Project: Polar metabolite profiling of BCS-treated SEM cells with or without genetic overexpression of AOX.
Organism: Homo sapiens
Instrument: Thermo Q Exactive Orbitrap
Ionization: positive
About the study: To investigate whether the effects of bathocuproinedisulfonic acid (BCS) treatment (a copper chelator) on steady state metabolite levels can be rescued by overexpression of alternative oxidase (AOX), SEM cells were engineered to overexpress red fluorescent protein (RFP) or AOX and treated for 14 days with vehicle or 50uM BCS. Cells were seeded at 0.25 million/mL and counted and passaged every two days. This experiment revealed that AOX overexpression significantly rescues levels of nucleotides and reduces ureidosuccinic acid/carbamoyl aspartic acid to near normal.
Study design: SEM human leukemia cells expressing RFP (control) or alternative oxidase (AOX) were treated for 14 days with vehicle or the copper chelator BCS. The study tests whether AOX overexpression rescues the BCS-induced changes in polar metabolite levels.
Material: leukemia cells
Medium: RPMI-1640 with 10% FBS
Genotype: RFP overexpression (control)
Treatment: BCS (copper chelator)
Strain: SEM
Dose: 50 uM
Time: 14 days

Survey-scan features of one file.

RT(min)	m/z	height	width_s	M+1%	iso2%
11.88	134.966	4.4e4	12	-	-
11.88	236.051	3.8e4	9	-	-
11.90	129.138	6.1e4	37	-	-
11.90	156.948	4.6e4	12	-	-
11.93	590.087	1.2e5	11	-	-
11.93	374.973	3.6e4	12	-	-
11.95	248.076	2.6e5	11	8	-
11.95	613.153	1.9e5	14	31	-
11.95	270.058	1.0e5	9	-	-
11.95	277.102	9.5e4	11	-	-
11.95	616.156	6.3e4	14	-	-
11.95	205.154	4.6e4	11	-	-
11.95	230.065	3.5e4	11	-	-
11.98	410.071	2.5e5	17	14	-
11.98	619.160	1.4e5	12	21	-
11.98	427.085	1.4e5	15	-	-
11.98	454.095	1.2e5	9	-	-
11.98	618.067	1.0e5	40	-	-
11.98	455.019	5.3e4	14	-	-
11.98	293.133	3.5e4	8	-	-
12.00	433.037	1.6e5	15	-	-
12.00	278.086	7.1e4	14	-	-
12.00	409.075	6.6e4	17	-	-
12.00	432.040	3.7e4	14	-	-
12.03	830.586	7.1e4	35	-	-
12.03	746.093	5.7e4	14	-	-
12.03	296.044	4.1e4	54	-	-
12.06	263.087	2.1e5	14	11	-
12.06	142.938	1.7e5	12	-	-
12.06	245.076	9.0e4	14	-	-
12.06	262.887	8.6e4	9	-	-
12.06	244.023	4.3e4	11	-	-
12.06	271.053	3.7e4	8	-	-
12.08	249.071	1.3e5	12	-	-
12.08	164.920	6.3e4	14	-	-
12.08	215.081	4.2e4	11	-	-
12.13	412.106	4.7e4	11	-	-
12.16	444.029	5.0e5	17	12	-
12.16	384.075	2.8e5	12	12	-
12.16	506.942	1.8e5	18	25	21
12.16	523.970	5.8e4	15	-	-
12.16	405.004	4.9e4	12	-	-
12.16	171.101	3.7e4	220	-	-
12.18	502.001	2.6e5	17	11	-
12.18	389.031	2.0e5	12	15	-
12.18	175.180	1.2e5	49	-	-
12.18	547.971	1.1e5	18	25	-
12.18	466.011	1.1e5	15	-	-
12.18	261.993	9.9e4	12	-	-
12.18	506.957	6.7e4	14	-	-
12.21	484.974	3.7e5	18	11	-
12.21	375.051	5.9e4	11	-	-
12.21	152.056	5.6e4	29	-	-
12.21	528.924	3.8e4	14	-	-
12.23	709.784	2.3e5	54	-	-
12.23	417.968	1.3e5	18	-	-
12.23	617.942	1.2e5	67	-	-
12.23	310.007	9.6e4	12	-	-
12.23	617.817	9.2e4	41	-	-
12.23	370.095	9.1e4	11	29	-
12.23	439.937	9.0e4	15	-	-
12.23	292.981	5.6e4	12	-	-
12.23	830.670	5.2e4	29	-	-
12.23	176.994	3.5e4	8	-	-
12.26	706.219	9.6e4	61	-	-
12.26	621.313	6.8e4	12	-	-
12.26	621.187	5.1e4	15	-	-
12.26	314.963	4.8e4	9	-	-
12.26	297.055	4.2e4	11	-	-
12.26	988.106	4.1e4	48	-	-
12.26	438.965	3.5e4	29	-	-
12.29	710.071	3.3e5	44	-	-
12.29	416.984	1.5e5	32	-	-
12.29	479.980	5.4e4	31	-	-
12.29	617.691	4.3e4	38	-	-
12.29	256.029	3.7e4	12	-	-
12.29	236.997	3.6e4	11	-	-
12.31	215.016	9.9e4	17	-	-
12.31	705.932	7.9e4	60	-	-
12.31	435.977	3.4e4	11	-	-
12.34	214.032	3.4e4	15	-	-
12.36	710.357	1.5e5	29	-	-
12.36	827.916	1.5e5	31	133	-
12.36	319.999	1.4e5	20	-	-
12.36	993.900	1.1e5	18	-	-
12.36	710.500	9.8e4	37	-	-
12.36	464.938	7.4e4	20	-	-
12.36	341.001	6.2e4	14	-	-
12.36	322.991	4.6e4	15	-	-
12.36	705.789	4.1e4	11	-	-
12.36	384.965	3.7e4	12	-	-
12.39	993.700	1.4e5	21	-	-
12.39	709.641	1.2e5	35	-	-
12.39	606.082	1.1e5	11	-	-
12.39	259.938	8.3e4	20	-	-
12.39	994.101	5.8e4	28	-	-
12.39	706.505	5.7e4	47	-	-
12.39	232.042	5.2e4	20	-	-
12.39	232.092	3.6e4	87	-	-
12.39	344.205	3.5e4	15	-	-
